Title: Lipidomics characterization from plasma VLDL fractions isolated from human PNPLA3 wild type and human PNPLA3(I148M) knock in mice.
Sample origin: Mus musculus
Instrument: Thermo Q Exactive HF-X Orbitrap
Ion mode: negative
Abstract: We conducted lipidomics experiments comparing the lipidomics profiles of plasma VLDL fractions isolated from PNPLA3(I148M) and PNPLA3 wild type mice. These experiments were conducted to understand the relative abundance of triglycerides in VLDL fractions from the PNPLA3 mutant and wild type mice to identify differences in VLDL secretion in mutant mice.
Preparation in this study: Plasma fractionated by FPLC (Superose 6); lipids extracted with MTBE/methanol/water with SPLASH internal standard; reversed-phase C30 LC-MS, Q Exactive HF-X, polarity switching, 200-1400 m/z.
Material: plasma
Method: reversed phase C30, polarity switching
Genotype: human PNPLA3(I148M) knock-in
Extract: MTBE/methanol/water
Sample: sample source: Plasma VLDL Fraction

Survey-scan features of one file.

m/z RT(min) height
550.8804 1.24 7.2e4
271.1554 1.24 5.7e4
209.1545 1.26 1.2e5
295.1557 1.27 1.1e5
307.8983 1.27 5.1e4
249.0065 1.29 1.8e5
287.0677 1.29 1.3e5
253.1449 1.29 1.3e5
226.8011 1.29 9.6e4
235.9332 1.29 5.2e4
201.1131 1.30 1.7e5
248.9449 1.30 1.6e5
538.9734 1.30 1.4e5
255.0665 1.30 9.6e4
322.9711 1.30 8.9e4
324.9688 1.30 8.1e4
249.9637 1.30 5.9e4
258.0778 1.30 5.5e4
221.0820 1.33 5.4e4
225.7957 1.35 1.4e5
215.1286 1.35 6.7e4
309.1715 1.37 2.2e5
265.8516 1.38 2.2e5
267.8480 1.38 1.8e5
238.8582 1.38 1.4e5
362.8760 1.38 1.4e5
250.9810 1.38 1.2e5
304.9146 1.38 9.6e4
248.8504 1.38 8.2e4
259.9364 1.38 8.0e4
246.8529 1.38 6.9e4
227.0282 1.38 5.5e4
248.9413 1.40 1.6e5
333.0774 1.40 9.2e4
215.0511 1.40 5.9e4
236.1056 1.41 1.0e5
239.1292 1.43 2.2e5
249.0093 1.43 7.7e4
235.1704 1.44 6.4e4
492.8564 1.44 5.0e4
523.1018 1.46 1.4e5
224.9835 1.46 5.5e4
409.1088 1.47 2.1e5
455.1145 1.47 5.1e4
249.0018 1.49 1.4e5
317.0825 1.49 9.4e4
356.0759 1.50 6.0e4
524.1051 1.50 5.9e4
221.8006 1.52 1.9e5
204.9566 1.53 6.2e4
284.9430 1.53 5.9e4
293.1402 1.59 2.0e5
248.9446 1.59 1.3e5
224.9866 1.59 9.6e4
250.9808 1.62 7.0e4
278.1403 1.62 5.0e4
266.1610 1.63 8.0e4
245.9891 1.63 6.1e4
289.0876 1.65 1.0e5
486.9521 1.66 5.1e4
229.0375 1.68 5.5e4
514.9218 1.71 6.2e4
481.9239 1.71 5.5e4
390.8217 1.72 5.6e4
280.1555 1.78 7.5e4
233.1545 1.78 6.3e4
338.1252 1.83 8.3e4
272.8991 1.83 7.2e4
249.2140 1.83 6.5e4
411.1044 1.83 5.5e4
844.9486 1.86 6.4e4
347.8761 1.87 1.5e5
224.9826 1.87 9.2e4
224.8953 1.87 8.4e4
225.8972 1.89 1.8e5
261.1207 1.89 7.3e4
235.9193 1.89 5.2e4
794.9515 1.89 5.0e4
236.1058 1.90 5.1e4
284.9430 1.92 5.8e4
249.0059 1.95 1.7e5
490.8595 1.95 5.0e4
224.9857 1.96 8.0e4
656.8229 1.96 6.8e4
610.8427 1.96 6.4e4
243.0606 1.96 5.2e4
534.9312 1.96 5.0e4
248.9375 1.99 1.1e5
229.0378 1.99 5.2e4
654.8263 2.01 6.0e4
552.9430 2.01 5.1e4
312.9214 2.01 5.1e4
582.9089 2.05 5.5e4
346.9966 2.07 5.5e4
492.8562 2.07 5.0e4
283.1918 2.10 9.3e4
304.9145 2.10 7.0e4
249.0020 2.11 1.7e5
248.9408 2.11 1.5e5
421.2273 2.11 7.0e4
